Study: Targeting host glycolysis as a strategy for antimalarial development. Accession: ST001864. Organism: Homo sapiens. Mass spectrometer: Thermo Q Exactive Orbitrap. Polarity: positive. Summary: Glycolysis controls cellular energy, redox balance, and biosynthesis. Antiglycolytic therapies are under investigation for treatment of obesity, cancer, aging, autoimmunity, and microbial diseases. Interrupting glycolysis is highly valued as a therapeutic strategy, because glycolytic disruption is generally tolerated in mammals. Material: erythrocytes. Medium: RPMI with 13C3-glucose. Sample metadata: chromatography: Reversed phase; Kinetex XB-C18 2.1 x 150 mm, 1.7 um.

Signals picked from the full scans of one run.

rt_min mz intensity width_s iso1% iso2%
1.20 70.066 6.1e6 3 - -
1.20 354.169 1.3e6 3 - -
1.20 260.053 5.6e5 3 - -
1.20 187.108 4.6e5 3 - -
1.21 86.097 1.1e8 2 5 -
1.21 204.123 6.0e7 2 10 -
1.21 182.081 3.8e7 3 9 3
1.21 150.058 3.3e7 2 - -
1.21 72.082 2.2e7 2 - -
1.21 160.133 2.0e7 2 5 -
1.21 144.102 2.0e7 2 7 -
1.21 241.155 1.8e7 3 - -
1.21 192.160 1.4e7 2 10 -
1.21 218.139 1.1e7 2 - -
1.21 229.155 9.9e6 3 14 -
1.21 230.096 8.2e6 3 13 -
1.21 134.027 8.0e6 2 - -
1.21 133.032 7.6e6 2 - -
1.21 375.224 4.9e6 2 - -
1.21 215.139 3.6e6 2 - -
1.21 147.044 3.3e6 2 - -
1.21 104.053 3.1e6 2 - -
1.21 214.141 2.8e6 3 - -
1.21 205.119 2.8e6 2 - -
1.21 262.128 2.4e6 2 - -
1.21 186.113 2.4e6 2 - -
1.21 468.195 2.2e6 2 - -
1.21 188.128 1.8e6 2 - -
1.21 174.149 1.7e6 2 - -
1.21 189.123 1.4e6 2 - -
1.21 420.180 1.4e6 2 - -
1.21 152.054 1.3e6 2 - -
1.21 88.023 1.3e6 4 - -
1.21 186.106 1.3e6 2 - -
1.21 247.129 9.5e5 2 - -
1.21 261.145 7.7e5 2 - -
1.21 292.133 7.7e5 2 - -
1.21 175.108 7.0e5 2 - -
1.21 260.161 6.6e5 2 - -
1.22 79.022 3.2e9 3 - -
1.22 132.102 3.3e8 2 7 -
1.22 101.004 1.9e8 7 2 5
1.22 123.056 4.8e7 2 6 -
1.22 136.076 1.5e7 2 - -
1.22 179.017 1.5e7 5 4 9
1.22 116.978 1.1e7 6 - -
1.22 165.055 8.2e6 2 - -
1.22 210.116 6.4e6 2 - -
1.22 123.044 6.1e6 2 - -
1.22 466.103 4.0e6 4 - -
1.22 137.046 3.9e6 2 - -
1.22 249.244 3.9e6 2 - -
1.22 714.559 2.4e6 3 68 -
1.22 119.050 2.3e6 2 - -
1.22 246.091 2.1e6 2 - -
1.22 399.661 2.1e6 2 - -
1.22 507.354 2.1e6 2 39 -
1.22 779.610 2.0e6 3 - -
1.22 399.517 2.0e6 4 - -
1.22 153.139 1.9e6 2 - -
1.22 249.494 1.9e6 2 - -
1.22 219.134 1.6e6 2 - -
1.22 779.792 1.5e6 4 - -
1.22 102.003 1.5e6 6 - -
1.22 465.769 1.4e6 4 - -
1.22 370.201 1.4e6 2 - -
1.22 246.145 1.4e6 3 - -
1.22 464.517 1.3e6 2 - -
1.22 118.976 8.6e5 4 - -
1.22 268.052 8.0e5 2 - -
1.22 233.149 7.7e5 3 - -
1.22 411.180 7.6e5 2 - -
1.22 231.170 7.5e5 5 - -
1.22 444.812 6.5e5 4 - -
1.22 843.876 6.3e5 3 - -
1.22 224.128 3.9e5 2 - -
1.23 465.936 2.7e6 3 74 -
1.23 300.278 2.4e6 6 42 -
1.23 714.643 2.3e6 3 - -
1.23 779.701 2.0e6 3 - -
1.23 714.810 1.5e6 2 - -
1.23 714.977 1.2e6 3 - -
1.23 142.030 1.2e6 6 - -
1.23 370.031 1.1e6 12 - -
1.23 857.369 9.9e5 2 - -
1.23 366.179 9.4e5 4 - -
1.23 857.269 9.0e5 2 - -
1.23 411.381 8.4e5 4 - -
1.23 366.346 7.8e5 5 - -
1.23 445.012 7.8e5 2 - -
1.23 118.973 5.3e5 4 - -
1.23 439.213 4.5e5 7 - -
1.23 437.252 4.2e5 4 - -
1.24 166.086 1.8e7 4 10 -
1.24 120.081 1.8e7 4 12 -
1.24 386.159 1.2e6 9 - -
1.24 414.581 7.5e5 3 - -
1.24 225.010 5.9e5 10 - -
1.24 522.328 4.8e5 2 - -
1.24 245.136 4.6e5 6 - -
